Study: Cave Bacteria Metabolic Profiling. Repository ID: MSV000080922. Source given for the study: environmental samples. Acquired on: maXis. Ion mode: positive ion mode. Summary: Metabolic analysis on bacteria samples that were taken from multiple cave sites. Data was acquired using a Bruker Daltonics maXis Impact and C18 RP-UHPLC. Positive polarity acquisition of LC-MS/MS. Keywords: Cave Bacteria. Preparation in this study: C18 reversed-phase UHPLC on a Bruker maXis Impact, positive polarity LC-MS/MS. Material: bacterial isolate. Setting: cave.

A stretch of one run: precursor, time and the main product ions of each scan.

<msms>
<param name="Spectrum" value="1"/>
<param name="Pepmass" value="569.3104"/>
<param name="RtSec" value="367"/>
<mz_array>130.1064 142.1424 184.0513 194.0897 204.0311 244.8868 277.0971 280.0798 315.1631 316.1414 335.1546 351.1977 377.1825 379.3784 406.4595 415.1458 528.0587 569.3185</mz_array>
<intensity_array>7 7 7 8 7 7 7 10 7 7 9 8 7 7 7 6 8 100</intensity_array>
</msms>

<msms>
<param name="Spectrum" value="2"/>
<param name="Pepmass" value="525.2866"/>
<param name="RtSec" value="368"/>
<mz_array>155.1362 173.0848 182.0342 186.1119 186.1309 247.0972 262.8514 264.0840 291.1585 298.1773 304.9637 309.1992 321.1372 331.0152 334.0709 382.1711 523.2658 525.2898</mz_array>
<intensity_array>10 13 9 9 10 9 9 10 9 10 9 12 9 9 10 9 9 100</intensity_array>
</msms>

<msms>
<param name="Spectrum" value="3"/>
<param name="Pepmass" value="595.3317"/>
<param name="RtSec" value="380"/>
<mz_array>107.0504 279.0851 317.1421 317.1969 318.1458 323.1577 335.1522 335.2115 336.1560 337.1607 340.1619 353.1645 354.1675 355.1586 371.1859 539.2659 540.2771 595.3308</mz_array>
<intensity_array>3 4 38 3 9 4 100 4 24 10 4 60 12 6 3 13 4 31</intensity_array>
</msms>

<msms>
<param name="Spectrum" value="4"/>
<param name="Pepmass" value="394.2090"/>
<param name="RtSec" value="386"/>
<mz_array>116.0751 118.9633 120.0149 136.9721 150.0711 151.0436 153.0241 162.0085 165.1356 168.0361 190.9845 192.1372 240.0434 269.1187 301.0787 303.0860 319.6722 347.2034</mz_array>
<intensity_array>60 83 49 100 47 59 45 63 53 48 45 51 49 52 49 48 47 47</intensity_array>
</msms>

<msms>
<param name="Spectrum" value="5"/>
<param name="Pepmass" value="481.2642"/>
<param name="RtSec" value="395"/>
<mz_array>84.0788 138.0650 140.0363 172.0970 177.0431 203.9289 240.0860 254.1047 264.1777 267.0935 312.9826 321.0804 334.0674 347.0712 366.1765 401.2466 444.0060 481.2639</mz_array>
<intensity_array>7 7 8 14 8 8 7 7 8 7 7 8 8 8 7 7 9 100</intensity_array>
</msms>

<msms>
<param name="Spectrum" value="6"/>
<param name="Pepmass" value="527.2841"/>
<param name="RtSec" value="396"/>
<mz_array>144.9912 156.0758 158.0789 172.0966 221.0211 231.0470 254.0958 263.2195 281.0625 301.1397 305.9962 400.2683 435.2791 440.2158 444.1826 473.2440 525.2897 527.2845</mz_array>
<intensity_array>8 8 8 9 8 11 13 9 8 8 8 8 8 8 9 9 76 100</intensity_array>
</msms>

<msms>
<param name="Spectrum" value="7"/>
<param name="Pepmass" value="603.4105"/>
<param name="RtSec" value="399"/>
<mz_array>126.0552 134.0795 149.0962 229.1614 242.9812 248.9511 277.1242 304.3791 311.1837 324.8463 362.1187 377.6777 379.1703 430.1480 447.3054 555.8463 601.2671 603.4116</mz_array>
<intensity_array>5 5 5 6 6 6 5 5 5 6 7 6 5 6 6 6 10 100</intensity_array>
</msms>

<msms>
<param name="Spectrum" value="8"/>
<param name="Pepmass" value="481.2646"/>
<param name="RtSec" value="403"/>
<mz_array>87.0537 104.1053 134.0629 172.0971 172.1236 209.0874 212.0903 237.0430 240.0870 259.1037 265.0731 297.2133 331.1234 345.1884 347.1856 408.2604 479.2274 481.2627</mz_array>
<intensity_array>10 8 8 15 12 8 10 8 8 9 11 8 8 8 8 8 11 100</intensity_array>
</msms>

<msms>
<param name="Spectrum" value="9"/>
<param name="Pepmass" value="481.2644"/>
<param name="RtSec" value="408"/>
<mz_array>86.0589 87.0493 124.0775 129.1040 139.0854 172.0975 187.1114 203.0755 242.0954 249.9095 282.0695 313.2717 317.0648 372.1731 378.2181 424.8906 479.2560 481.2637</mz_array>
<intensity_array>7 10 7 7 8 15 7 7 9 7 7 13 7 7 7 8 10 100</intensity_array>
</msms>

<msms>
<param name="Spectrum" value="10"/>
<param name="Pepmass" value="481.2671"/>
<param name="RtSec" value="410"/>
<mz_array>75.9277 80.9509 87.0483 97.1181 110.0683 136.0847 158.0993 172.0981 203.1152 237.0773 249.1246 272.1562 313.2748 338.0872 361.2336 397.2204 458.2937 481.2621</mz_array>
<intensity_array>9 10 8 9 8 7 7 28 7 8 7 7 10 9 7 10 7 100</intensity_array>
</msms>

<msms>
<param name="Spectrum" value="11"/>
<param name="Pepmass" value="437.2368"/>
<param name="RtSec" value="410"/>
<mz_array>114.0536 130.0861 145.0773 146.0822 167.0171 179.1123 221.0061 228.8915 230.1262 291.1352 297.1763 327.1813 349.1039 358.9063 371.1653 435.2192 435.3160 437.2377</mz_array>
<intensity_array>7 11 7 7 8 8 7 7 7 8 7 7 8 7 7 9 7 100</intensity_array>
</msms>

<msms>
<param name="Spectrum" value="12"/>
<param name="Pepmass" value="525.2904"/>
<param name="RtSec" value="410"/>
<mz_array>126.9717 129.1069 130.0860 149.1373 172.0965 176.0871 177.0576 254.1051 263.1323 301.1025 334.1732 364.1068 377.3450 384.9005 388.2328 423.7933 451.2822 525.2898</mz_array>
<intensity_array>6 6 6 6 11 5 6 11 6 6 6 7 7 6 6 6 6 100</intensity_array>
</msms>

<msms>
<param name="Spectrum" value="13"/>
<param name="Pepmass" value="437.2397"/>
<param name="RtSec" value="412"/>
<mz_array>110.0662 133.0249 134.9877 135.9502 144.0687 158.0818 172.0960 177.0776 185.0858 202.1136 219.1013 234.1268 257.9952 264.9928 347.9238 355.1803 389.2219 437.2379</mz_array>
<intensity_array>9 8 8 11 9 8 11 8 8 9 8 8 9 10 10 10 10 100</intensity_array>
</msms>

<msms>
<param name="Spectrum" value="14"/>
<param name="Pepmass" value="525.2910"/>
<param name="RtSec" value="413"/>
<mz_array>99.0117 121.0989 130.0884 170.0621 172.0943 173.1138 197.0840 230.8052 259.1139 268.0465 295.1478 329.1017 345.2520 361.1769 384.1794 388.2412 523.2672 525.2924</mz_array>
<intensity_array>9 8 9 9 20 8 10 8 8 9 8 8 9 11 9 8 10 100</intensity_array>
</msms>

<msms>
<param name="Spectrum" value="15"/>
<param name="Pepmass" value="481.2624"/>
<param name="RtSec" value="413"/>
<mz_array>107.0384 140.0671 145.0486 172.0956 186.1163 197.0421 212.0560 225.1149 228.1043 252.1255 254.0942 269.2161 271.8055 313.2794 327.1765 343.2604 361.1429 481.2642</mz_array>
<intensity_array>6 7 6 11 9 6 7 9 8 6 9 7 6 10 10 6 6 100</intensity_array>
</msms>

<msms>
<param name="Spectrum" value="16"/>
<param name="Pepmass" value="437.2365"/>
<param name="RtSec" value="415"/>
<mz_array>95.0889 97.1063 120.0807 123.0425 136.0777 162.9981 164.9249 172.0954 190.9898 196.9529 200.0138 225.1239 262.0468 267.1881 346.1539 355.2654 421.3637 437.2357</mz_array>
<intensity_array>9 8 11 7 7 7 7 9 7 7 8 17 7 7 7 11 9 100</intensity_array>
</msms>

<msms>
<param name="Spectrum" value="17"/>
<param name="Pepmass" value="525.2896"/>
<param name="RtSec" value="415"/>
<mz_array>91.0701 115.0983 140.0694 141.0994 163.0209 165.0602 198.9742 199.1432 213.0414 237.1049 263.1885 265.9743 269.1459 316.1100 335.2645 391.1028 437.1389 525.2910</mz_array>
<intensity_array>7 8 8 8 9 8 8 7 8 8 8 8 11 8 7 10 8 100</intensity_array>
</msms>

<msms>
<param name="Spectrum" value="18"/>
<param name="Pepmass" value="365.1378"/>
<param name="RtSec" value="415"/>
<mz_array>59.9849 92.9980 105.0020 105.0375 110.0641 129.0724 145.0989 147.0955 181.1224 190.1236 197.0365 207.0979 237.0865 243.1042 304.0866 305.2107 333.2762 365.1375</mz_array>
<intensity_array>9 9 10 23 10 9 14 10 10 14 9 9 10 9 10 9 10 100</intensity_array>
</msms>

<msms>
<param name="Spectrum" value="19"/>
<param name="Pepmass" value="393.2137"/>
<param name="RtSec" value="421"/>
<mz_array>80.9445 116.9891 139.1276 145.9910 160.0322 196.1418 197.0883 207.1436 213.1255 237.0589 239.1354 249.0919 253.0922 257.0892 276.7335 362.8448 378.2195 393.2097</mz_array>
<intensity_array>10 9 11 8 9 9 9 10 8 10 10 10 11 9 12 10 8 100</intensity_array>
</msms>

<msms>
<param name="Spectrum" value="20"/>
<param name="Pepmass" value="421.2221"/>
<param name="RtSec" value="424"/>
<mz_array>86.9650 121.9250 143.0898 149.0694 158.0819 181.1266 189.0033 200.0026 243.9518 250.1021 262.2207 266.1624 267.1173 319.0858 333.1422 363.1540 381.2249 421.2197</mz_array>
<intensity_array>7 6 6 6 5 6 5 5 6 8 6 6 12 7 6 6 6 100</intensity_array>
</msms>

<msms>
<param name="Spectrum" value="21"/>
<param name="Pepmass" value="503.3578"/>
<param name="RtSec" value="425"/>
<mz_array>95.0876 123.1175 131.0879 141.0145 147.1004 210.8825 220.1442 239.2370 276.1090 285.1395 313.2702 317.1712 326.1551 335.9854 337.1268 367.7307 407.2782 503.3568</mz_array>
<intensity_array>7 7 6 6 6 6 6 14 6 7 12 6 7 6 7 8 10 100</intensity_array>
</msms>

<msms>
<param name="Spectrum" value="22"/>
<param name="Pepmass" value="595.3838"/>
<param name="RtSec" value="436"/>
<mz_array>86.0958 95.0449 129.0972 155.0746 172.0953 203.0670 229.0358 254.1062 264.9216 298.0095 317.1144 319.2278 327.2313 385.1774 481.2861 499.1008 591.3708 595.3793</mz_array>
<intensity_array>7 7 8 9 23 7 7 9 7 7 7 10 12 7 8 7 8 100</intensity_array>
</msms>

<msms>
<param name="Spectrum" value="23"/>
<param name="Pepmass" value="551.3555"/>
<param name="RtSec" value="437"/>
<mz_array>72.8945 97.1004 105.0507 156.0873 172.0977 197.1313 264.1359 301.1416 327.2299 331.1783 357.1441 406.4678 434.3253 456.1469 468.1589 496.8162 549.2876 551.3553</mz_array>
<intensity_array>7 6 5 6 15 6 5 6 9 6 6 6 5 6 7 5 7 100</intensity_array>
</msms>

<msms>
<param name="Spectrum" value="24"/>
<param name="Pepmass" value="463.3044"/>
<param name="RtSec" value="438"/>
<mz_array>112.0499 150.0586 156.0772 157.0213 167.9997 170.0750 172.1003 186.0865 240.0848 301.1263 331.2758 337.1586 377.1990 386.8683 393.2477 406.2616 407.2616 463.3040</mz_array>
<intensity_array>3 3 6 3 4 4 5 9 5 3 3 6 5 4 4 4 3 100</intensity_array>
</msms>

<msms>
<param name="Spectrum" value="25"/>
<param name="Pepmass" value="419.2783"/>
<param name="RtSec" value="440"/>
<mz_array>87.0465 96.0885 100.0449 109.1028 144.0664 161.0120 172.0993 199.0956 204.0002 221.0003 234.9915 271.1432 285.1696 296.8476 315.1906 329.2064 363.1707 419.2785</mz_array>
<intensity_array>9 13 9 13 10 11 10 19 11 9 10 9 9 10 10 11 12 100</intensity_array>
</msms>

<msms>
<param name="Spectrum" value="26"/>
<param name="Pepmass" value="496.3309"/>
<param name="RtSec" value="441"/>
<mz_array>133.0858 158.9689 173.1322 186.1154 189.0908 217.1198 228.0443 271.1374 282.1299 286.1507 322.1663 323.1740 328.2225 464.7892 494.2787 494.3146 494.5640 496.3313</mz_array>
<intensity_array>15 11 11 12 9 11 7 7 7 7 11 10 7 7 8 8 7 100</intensity_array>
</msms>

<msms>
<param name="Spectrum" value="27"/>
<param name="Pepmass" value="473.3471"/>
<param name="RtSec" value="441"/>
<mz_array>87.0448 89.0591 115.0771 139.0739 156.0716 165.0936 227.0311 240.0804 240.1512 241.0412 241.0917 243.0866 291.0949 345.2425 361.2001 370.1861 416.2846 473.3470</mz_array>
<intensity_array>5 4 4 4 5 4 4 4 4 4 4 5 4 8 4 4 5 100</intensity_array>
</msms>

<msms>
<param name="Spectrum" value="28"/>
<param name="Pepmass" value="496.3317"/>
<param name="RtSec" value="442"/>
<mz_array>123.0898 136.0696 149.9883 159.0258 166.0835 172.0963 198.0733 198.1405 203.1353 218.0436 223.1445 284.2777 287.1471 297.0945 301.1399 322.1505 390.2467 496.3333</mz_array>
<intensity_array>12 13 13 17 14 19 14 13 14 12 13 13 13 14 24 14 13 100</intensity_array>
</msms>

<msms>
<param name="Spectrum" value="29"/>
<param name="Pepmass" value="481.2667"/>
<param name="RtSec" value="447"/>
<mz_array>87.0504 102.0593 109.1030 130.0841 159.1161 186.1180 206.1234 220.9298 275.1063 278.0949 299.1953 328.7924 343.2153 343.2612 345.2292 399.3151 413.3347 481.2658</mz_array>
<intensity_array>7 6 7 5 5 8 5 5 5 5 6 5 10 6 6 5 6 100</intensity_array>
</msms>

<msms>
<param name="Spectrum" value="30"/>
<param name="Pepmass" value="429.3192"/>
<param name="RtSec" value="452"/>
<mz_array>95.0895 106.0658 151.0759 151.1467 165.0577 181.1495 199.0927 226.9649 311.2970 312.2967 313.1764 326.1478 353.3621 355.1932 360.2521 391.1224 391.9208 429.3202</mz_array>
<intensity_array>8 7 6 5 6 6 6 5 12 10 5 6 5 6 8 5 7 100</intensity_array>
</msms>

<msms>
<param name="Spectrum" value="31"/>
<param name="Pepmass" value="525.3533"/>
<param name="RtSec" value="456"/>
<mz_array>98.0686 133.0870 153.0997 172.0959 173.1035 186.1194 208.1005 286.0668 301.1380 309.0010 331.2110 429.2990 442.7554 446.7379 449.2917 510.3999 523.2820 525.3494</mz_array>
<intensity_array>4 6 4 9 4 4 4 4 5 4 5 4 5 5 4 4 6 100</intensity_array>
</msms>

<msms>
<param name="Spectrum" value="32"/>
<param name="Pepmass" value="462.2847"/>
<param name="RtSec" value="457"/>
<mz_array>133.0618 139.0762 162.1284 163.1112 181.1244 190.1221 208.1348 209.1385 210.1444 223.1868 226.1446 256.8729 290.1386 350.1572 351.1627 402.2662 460.2735 462.2850</mz_array>
<intensity_array>6 6 8 9 41 7 45 7 9 6 6 6 17 37 7 21 6 100</intensity_array>
</msms>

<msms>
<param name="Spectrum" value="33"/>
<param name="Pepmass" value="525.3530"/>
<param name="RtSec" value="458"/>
<mz_array>108.0569 161.1509 162.1239 172.0973 187.1144 192.0243 223.1036 224.1500 236.0778 240.0711 254.1030 301.1428 330.1342 341.1612 343.2221 354.3094 517.9183 525.3520</mz_array>
<intensity_array>9 8 7 11 8 7 7 7 8 7 7 10 8 8 10 7 8 100</intensity_array>
</msms>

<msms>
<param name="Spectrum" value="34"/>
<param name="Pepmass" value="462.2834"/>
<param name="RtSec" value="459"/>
<mz_array>99.0454 128.0717 162.1276 163.1142 175.0810 178.0923 181.1251 192.1371 207.0637 208.1342 209.1340 226.1443 290.1360 350.1541 393.2247 402.2629 403.2638 462.2843</mz_array>
<intensity_array>12 12 16 21 14 11 45 11 14 49 14 12 31 31 16 42 11 100</intensity_array>
</msms>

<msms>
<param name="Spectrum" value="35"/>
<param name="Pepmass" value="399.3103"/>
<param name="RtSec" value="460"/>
<mz_array>124.0811 135.1172 149.1374 164.1116 176.9879 191.0063 191.0997 195.1911 233.0303 253.7854 254.0941 296.1768 311.2911 343.2242 372.1773 397.2397 397.2952 399.3092</mz_array>
<intensity_array>8 6 6 7 7 5 7 6 6 7 6 6 6 6 6 12 6 100</intensity_array>
</msms>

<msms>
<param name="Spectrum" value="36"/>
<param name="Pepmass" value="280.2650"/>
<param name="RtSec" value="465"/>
<mz_array>72.8760 93.0733 114.0941 119.0859 121.0272 121.1056 132.0457 138.1308 149.0244 150.0268 150.0328 151.0834 154.1259 175.9028 186.1130 196.0587 253.1538 277.1277</mz_array>
<intensity_array>8 11 8 8 19 9 8 7 100 11 15 9 8 8 11 8 13 8</intensity_array>
</msms>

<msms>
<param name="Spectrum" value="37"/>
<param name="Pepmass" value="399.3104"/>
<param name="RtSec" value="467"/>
<mz_array>87.0466 129.0883 159.0757 172.0984 187.0436 217.1082 227.8853 246.2360 277.2664 283.2509 285.1148 325.2029 339.1848 353.2352 379.1120 379.3094 397.2372 399.3098</mz_array>
<intensity_array>5 4 3 4 3 3 3 4 3 3 9 4 4 5 3 3 14 100</intensity_array>
</msms>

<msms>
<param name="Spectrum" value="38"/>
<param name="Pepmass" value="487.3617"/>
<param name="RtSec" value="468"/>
<mz_array>163.1124 172.1020 173.0963 213.1140 247.1852 259.0789 275.0861 281.0725 302.1315 311.2915 312.3191 326.1408 333.0842 333.2547 347.9797 377.1712 484.3484 487.3631</mz_array>
<intensity_array>13 17 9 11 10 9 11 9 9 14 9 9 9 9 12 9 11 100</intensity_array>
</msms>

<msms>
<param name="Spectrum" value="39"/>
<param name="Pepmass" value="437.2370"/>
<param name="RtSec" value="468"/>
<mz_array>79.0193 81.0358 101.0604 107.0508 121.1033 141.9982 164.9250 173.0093 184.8918 187.0164 187.1469 195.1272 199.9633 221.0565 234.1574 289.2121 321.6654 437.2367</mz_array>
<intensity_array>7 10 9 13 7 8 11 8 7 7 7 8 7 7 7 7 7 100</intensity_array>
</msms>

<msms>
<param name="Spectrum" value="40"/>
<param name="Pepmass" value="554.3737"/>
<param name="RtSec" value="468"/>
<mz_array>109.1063 184.9781 186.1234 216.1342 244.1365 262.1436 277.1938 280.1523 292.2358 308.1492 311.1506 389.2478 438.0796 529.3727 547.2477 552.3734 552.5118 554.3751</mz_array>
<intensity_array>4 4 4 5 4 4 4 4 4 6 6 11 4 4 4 4 4 100</intensity_array>
</msms>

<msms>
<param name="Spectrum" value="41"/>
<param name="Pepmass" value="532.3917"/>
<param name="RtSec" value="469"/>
<mz_array>87.0467 99.0792 108.0890 140.0439 158.0838 164.9227 171.0880 172.0977 183.0474 293.2459 307.2254 313.0821 322.1616 344.2120 355.2598 388.2548 439.2828 532.3925</mz_array>
<intensity_array>46 31 28 30 34 30 30 90 29 30 30 33 34 32 30 30 30 100</intensity_array>
</msms>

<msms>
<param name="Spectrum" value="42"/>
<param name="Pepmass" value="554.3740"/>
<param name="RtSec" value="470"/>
<mz_array>90.9793 117.0883 164.9177 172.0957 175.0367 205.9387 216.1402 234.1522 270.9941 290.1430 301.1433 308.1525 309.1974 389.2468 487.3271 505.3383 529.3663 554.3754</mz_array>
<intensity_array>3 3 3 3 3 3 5 3 3 5 3 5 3 3 3 4 3 100</intensity_array>
</msms>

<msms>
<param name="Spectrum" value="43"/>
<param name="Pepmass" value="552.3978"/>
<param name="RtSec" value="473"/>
<mz_array>111.1138 117.0926 123.1156 137.0537 150.0932 154.0964 172.0971 219.1401 229.1057 234.1386 291.0647 313.2111 389.2500 436.2635 447.3081 505.3275 545.3627 549.3392</mz_array>
<intensity_array>40 77 50 45 48 43 100 46 55 47 52 55 61 42 49 70 58 46</intensity_array>
</msms>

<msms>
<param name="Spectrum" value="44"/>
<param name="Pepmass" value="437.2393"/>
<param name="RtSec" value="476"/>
<mz_array>123.1177 166.0554 176.9934 190.1066 190.1669 236.1675 239.0683 249.1939 251.8640 254.0550 272.1994 274.0917 357.1844 378.0992 390.2744 416.1985 421.8322 437.2365</mz_array>
<intensity_array>7 7 7 8 7 7 7 7 7 7 7 7 8 7 7 9 7 100</intensity_array>
</msms>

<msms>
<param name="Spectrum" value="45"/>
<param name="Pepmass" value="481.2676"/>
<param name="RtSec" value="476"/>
<mz_array>102.0533 172.0991 177.0092 186.1137 195.0699 213.0795 219.1087 224.0662 225.0415 233.1277 235.1108 236.1299 267.2730 299.1471 438.3250 479.2458 479.4510 481.2656</mz_array>
<intensity_array>5 9 5 10 10 9 7 9 6 5 5 7 5 5 7 9 6 100</intensity_array>
</msms>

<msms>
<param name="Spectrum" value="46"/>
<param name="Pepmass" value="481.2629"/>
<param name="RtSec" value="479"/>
<mz_array>94.0805 158.1071 163.1104 166.1040 175.0838 176.0768 207.2126 219.0045 249.9527 297.1151 299.0616 319.2637 345.2562 355.0685 363.2051 383.2182 412.1914 481.2634</mz_array>
<intensity_array>8 8 12 7 8 7 7 9 7 8 8 9 8 9 7 8 7 100</intensity_array>
</msms>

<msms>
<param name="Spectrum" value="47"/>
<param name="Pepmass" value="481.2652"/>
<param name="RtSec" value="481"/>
<mz_array>123.0868 123.9816 139.0763 146.0753 158.0858 170.1688 172.0993 184.8996 194.1208 226.1455 248.9324 266.1206 311.1715 339.2109 356.8350 444.4598 479.2382 481.2666</mz_array>
<intensity_array>7 5 5 6 6 6 6 6 6 5 6 6 6 6 6 6 6 100</intensity_array>
</msms>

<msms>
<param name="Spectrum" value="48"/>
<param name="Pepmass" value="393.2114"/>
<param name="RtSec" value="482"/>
<mz_array>119.0039 129.1065 137.1351 145.1041 172.0956 174.1147 174.9945 179.0355 221.1484 223.1291 228.1948 267.1495 326.2345 345.2781 359.2912 391.2685 391.3511 393.2137</mz_array>
<intensity_array>9 14 11 9 10 10 11 9 9 12 10 10 9 9 12 18 10 100</intensity_array>
</msms>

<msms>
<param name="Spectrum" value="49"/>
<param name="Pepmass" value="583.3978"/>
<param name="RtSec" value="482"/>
<mz_array>113.0603 174.0150 185.0862 186.1125 186.1357 260.2548 262.1438 277.2202 305.2428 316.1494 327.8450 331.2079 336.1863 359.2234 530.0263 563.3797 580.3544 583.3969</mz_array>
<intensity_array>6 4 5 7 4 5 5 6 6 5 6 5 5 4 5 5 5 100</intensity_array>
</msms>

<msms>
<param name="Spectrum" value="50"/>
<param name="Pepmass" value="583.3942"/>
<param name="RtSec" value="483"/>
<mz_array>99.0831 117.0937 133.0863 135.0041 155.0774 158.0746 172.0990 184.8875 186.1127 226.1062 251.1893 313.1980 325.2156 389.1833 389.2606 447.2946 479.3615 583.3953</mz_array>
<intensity_array>3 6 5 3 3 4 5 7 3 3 3 5 5 3 6 4 4 100</intensity_array>
</msms>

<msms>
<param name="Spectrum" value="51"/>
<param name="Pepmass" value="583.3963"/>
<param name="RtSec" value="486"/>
<mz_array>95.0859 99.0834 182.0377 211.0968 306.2821 307.2291 313.1980 332.2165 358.1170 371.2191 389.2556 409.1774 447.2949 505.3365 506.3346 563.3866 581.3376 583.3970</mz_array>
<intensity_array>2 2 2 8 2 2 3 2 2 3 4 2 5 4 2 3 3 100</intensity_array>
</msms>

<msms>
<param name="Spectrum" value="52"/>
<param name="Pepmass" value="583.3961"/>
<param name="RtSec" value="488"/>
<mz_array>117.0930 178.1642 184.8978 194.0763 211.0994 237.0839 241.9538 254.1021 260.1683 274.1543 288.1621 301.1458 305.2470 344.2009 389.2529 390.2627 525.2914 583.3968</mz_array>
<intensity_array>3 2 4 3 4 3 3 3 3 3 3 4 3 3 5 3 3 100</intensity_array>
</msms>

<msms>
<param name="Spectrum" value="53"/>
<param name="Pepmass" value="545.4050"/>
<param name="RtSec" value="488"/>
<mz_array>90.9735 95.0490 158.0779 172.0942 175.1444 186.1162 191.0973 227.0522 249.0329 254.2198 261.1342 317.1187 336.0771 352.2166 385.2915 391.1585 479.2398 545.4046</mz_array>
<intensity_array>6 7 6 8 5 6 6 6 6 5 7 6 6 7 6 7 9 100</intensity_array>
</msms>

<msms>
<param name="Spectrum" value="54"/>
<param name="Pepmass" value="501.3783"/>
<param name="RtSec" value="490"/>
<mz_array>90.9773 135.0827 137.0583 158.0947 158.9667 163.0415 172.0953 184.8909 203.0590 203.1185 219.0252 228.9371 267.1626 268.0470 301.1479 335.2139 357.2369 501.3792</mz_array>
<intensity_array>4 4 4 5 6 4 4 5 4 4 4 4 5 4 5 10 4 100</intensity_array>
</msms>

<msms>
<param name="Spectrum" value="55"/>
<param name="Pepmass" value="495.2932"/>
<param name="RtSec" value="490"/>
<mz_array>121.0649 139.0786 149.0592 167.0720 167.0945 172.0998 183.0685 184.0708 184.8909 185.0833 276.9920 323.1510 379.2088 383.1705 433.2568 435.2733 493.2816 495.2919</mz_array>
<intensity_array>19 34 16 29 20 17 18 15 34 50 15 19 19 18 15 20 20 100</intensity_array>
</msms>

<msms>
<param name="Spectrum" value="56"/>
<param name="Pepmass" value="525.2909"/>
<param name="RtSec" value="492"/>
<mz_array>80.9520 95.0841 117.0390 136.0644 136.9934 165.0532 172.0980 173.1002 182.9026 184.8938 204.1031 240.0836 252.8814 263.1753 323.2156 354.2720 418.1139 525.2905</mz_array>
<intensity_array>7 7 6 9 7 9 9 7 7 9 7 6 6 13 8 6 6 100</intensity_array>
</msms>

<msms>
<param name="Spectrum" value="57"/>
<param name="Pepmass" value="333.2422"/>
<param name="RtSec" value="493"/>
<mz_array>75.9038 119.0865 136.1127 137.1260 150.0901 151.1008 152.1093 194.0803 195.0901 224.1306 225.1360 333.2435</mz_array>
<intensity_array>2 3 2 2 5 2 4 4 10 100 3 2</intensity_array>
</msms>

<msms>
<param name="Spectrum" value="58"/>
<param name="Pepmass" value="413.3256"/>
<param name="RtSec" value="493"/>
<mz_array>87.0487 167.0742 172.0968 183.0692 186.9844 197.0568 211.1460 217.1088 221.1459 241.0830 265.1557 301.2175 327.0779 331.9724 347.0989 394.2278 410.4927 413.3252</mz_array>
<intensity_array>8 7 12 8 8 7 8 14 8 8 7 7 11 8 8 8 8 100</intensity_array>
</msms>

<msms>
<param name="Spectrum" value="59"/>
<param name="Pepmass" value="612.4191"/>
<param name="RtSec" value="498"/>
<mz_array>117.0945 117.1119 162.9985 175.1398 184.8878 233.1764 245.0837 284.8066 290.0313 294.1726 337.2333 343.2231 443.2874 447.2957 522.7706 563.3839 609.3542 612.4152</mz_array>
<intensity_array>4 4 4 3 3 4 3 3 3 4 3 3 3 7 3 3 3 100</intensity_array>
</msms>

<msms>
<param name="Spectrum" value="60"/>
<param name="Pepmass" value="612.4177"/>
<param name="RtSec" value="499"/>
<mz_array>109.0905 117.0940 235.1659 311.2593 313.2041 331.2101 333.2452 363.2509 372.1894 389.2534 429.2872 446.1546 447.2905 505.3430 506.3416 507.3693 563.3765 612.4152</mz_array>
<intensity_array>2 3 2 2 4 3 3 2 2 5 3 3 6 4 3 2 3 100</intensity_array>
</msms>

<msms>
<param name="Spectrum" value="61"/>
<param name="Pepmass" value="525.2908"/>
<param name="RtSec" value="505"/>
<mz_array>121.1079 162.9172 164.9329 174.0911 184.8913 199.0679 214.1138 224.1769 258.1235 301.1443 304.9718 325.2337 349.2607 479.3399 522.2979 523.2753 523.3391 525.2924</mz_array>
<intensity_array>7 8 7 9 13 8 10 7 9 10 7 7 7 7 8 9 10 100</intensity_array>
</msms>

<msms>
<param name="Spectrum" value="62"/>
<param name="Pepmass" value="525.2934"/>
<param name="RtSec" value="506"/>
<mz_array>151.0763 156.0644 172.1046 183.1363 184.8882 190.9106 237.1453 240.0846 240.2009 241.8488 308.2229 332.2112 335.2288 360.7550 446.2598 518.0412 523.3534 525.2924</mz_array>
<intensity_array>8 7 9 7 21 7 8 7 7 7 8 7 7 7 9 8 8 100</intensity_array>
</msms>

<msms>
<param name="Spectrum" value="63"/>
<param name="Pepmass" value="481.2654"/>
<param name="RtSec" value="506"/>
<mz_array>79.0530 116.0758 117.0794 139.0788 150.1281 154.0890 172.0098 177.0570 181.1248 184.8909 208.1378 236.1276 237.1330 324.2381 364.9504 366.0030 436.5293 481.2661</mz_array>
<intensity_array>12 14 11 10 11 10 14 11 21 17 16 35 11 15 10 11 12 100</intensity_array>
</msms>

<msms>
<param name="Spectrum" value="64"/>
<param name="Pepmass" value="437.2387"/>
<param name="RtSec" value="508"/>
<mz_array>86.0610 136.0804 144.0691 158.0873 165.0172 178.0953 184.8912 187.0929 211.0008 211.1458 220.1661 239.1422 266.9126 267.1887 268.1058 325.1872 332.2220 437.2370</mz_array>
<intensity_array>10 9 7 7 7 8 19 7 7 17 13 9 9 8 9 7 7 100</intensity_array>
</msms>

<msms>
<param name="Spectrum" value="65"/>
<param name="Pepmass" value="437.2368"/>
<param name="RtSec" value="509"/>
<mz_array>82.9474 99.1306 109.0677 115.9638 116.0709 135.0827 136.0525 156.0717 158.9682 169.9770 184.8913 219.1047 222.1606 267.8778 277.1145 354.7953 435.3088 437.2366</mz_array>
<intensity_array>8 7 7 8 13 9 9 6 9 10 9 6 7 6 6 8 7 100</intensity_array>
</msms>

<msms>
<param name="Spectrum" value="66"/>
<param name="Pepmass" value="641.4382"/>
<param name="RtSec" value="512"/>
<mz_array>117.0917 120.0797 157.1289 184.8916 277.1228 306.1671 333.2794 388.2390 389.2557 422.9229 447.2947 458.6904 467.2616 505.3355 589.5897 621.4178 632.4143 641.4358</mz_array>
<intensity_array>5 3 3 4 3 3 4 3 4 3 6 3 3 4 4 3 4 100</intensity_array>
</msms>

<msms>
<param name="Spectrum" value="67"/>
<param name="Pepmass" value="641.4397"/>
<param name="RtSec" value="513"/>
<mz_array>87.0486 115.0752 157.1041 158.0879 175.1357 186.1272 214.1372 284.2757 284.8163 304.8506 333.2736 366.7488 371.2457 399.2439 447.2953 563.3870 639.4177 641.4390</mz_array>
<intensity_array>3 2 3 2 3 3 2 2 2 2 2 2 2 2 4 2 3 100</intensity_array>
</msms>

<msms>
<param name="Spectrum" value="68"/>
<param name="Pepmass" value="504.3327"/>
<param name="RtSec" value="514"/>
<mz_array>163.1161 184.8911 206.1151 216.1013 218.1208 234.1161 236.1307 254.1401 302.1771 305.1713 332.1846 392.2131 404.2401 442.2930 444.3151 445.3135 448.2837 504.3320</mz_array>
<intensity_array>13 15 9 9 12 12 29 17 9 10 10 14 10 11 29 10 9 100</intensity_array>
</msms>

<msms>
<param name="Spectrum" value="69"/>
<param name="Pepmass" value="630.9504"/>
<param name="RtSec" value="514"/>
<mz_array>99.0852 117.0923 157.1211 176.1351 199.0989 268.1189 313.1960 331.2086 337.7375 371.2387 389.2529 447.2962 448.2988 505.3383 545.3636 563.3787 564.3890 621.4257</mz_array>
<intensity_array>19 22 28 26 20 25 32 75 21 36 76 100 22 75 19 28 21 35</intensity_array>
</msms>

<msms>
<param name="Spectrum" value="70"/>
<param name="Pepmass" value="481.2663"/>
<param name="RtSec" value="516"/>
<mz_array>87.0468 97.0929 135.0846 147.1182 163.1102 170.1586 172.1193 173.1693 175.1499 183.0798 236.1325 239.1208 297.0676 335.1451 462.2398 479.3273 479.4326 481.2674</mz_array>
<intensity_array>7 7 15 7 7 9 9 7 8 7 18 7 7 10 7 12 9 100</intensity_array>
</msms>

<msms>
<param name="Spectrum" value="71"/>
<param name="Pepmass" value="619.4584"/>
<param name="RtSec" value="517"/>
<mz_array>87.0456 99.0781 108.0851 115.0837 175.1347 207.0641 210.9783 255.1028 290.0167 291.9286 296.3314 311.9437 353.9564 481.2658 540.0135 558.0363 616.3962 617.4519</mz_array>
<intensity_array>51 64 58 35 100 42 45 41 40 38 40 35 44 42 61 51 43 63</intensity_array>
</msms>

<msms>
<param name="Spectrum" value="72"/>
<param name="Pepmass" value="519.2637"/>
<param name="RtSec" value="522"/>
<mz_array>89.0617 119.0603 172.0957 194.7834 251.0493 251.1386 262.1070 264.1591 307.1135 308.1038 363.1721 364.1806 407.2268 419.2396 516.3303 517.2317 517.3594 519.2628</mz_array>
<intensity_array>5 4 5 4 8 4 4 6 9 4 8 9 3 7 6 4 11 100</intensity_array>
</msms>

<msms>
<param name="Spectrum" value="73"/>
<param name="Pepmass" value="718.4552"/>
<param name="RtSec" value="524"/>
<mz_array>195.0021 288.1552 334.1706 358.1696 486.2780 519.2687 520.2695 544.3181 546.3076 547.3183 598.4103 599.4136 606.3366 658.4348 659.4320 715.4479 716.4525 718.4558</mz_array>
<intensity_array>5 6 7 5 6 6 6 5 19 8 6 4 12 28 15 5 13 100</intensity_array>
</msms>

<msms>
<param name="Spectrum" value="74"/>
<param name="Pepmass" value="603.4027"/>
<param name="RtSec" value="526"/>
<mz_array>205.1272 223.1485 250.1443 275.1448 325.2148 335.2023 361.2108 363.1918 387.2665 409.2669 431.2520 488.3447 491.2728 492.2732 543.3806 544.3878 547.3616 603.4028</mz_array>
<intensity_array>9 17 15 11 15 11 17 8 11 16 9 10 23 12 12 21 9 100</intensity_array>
</msms>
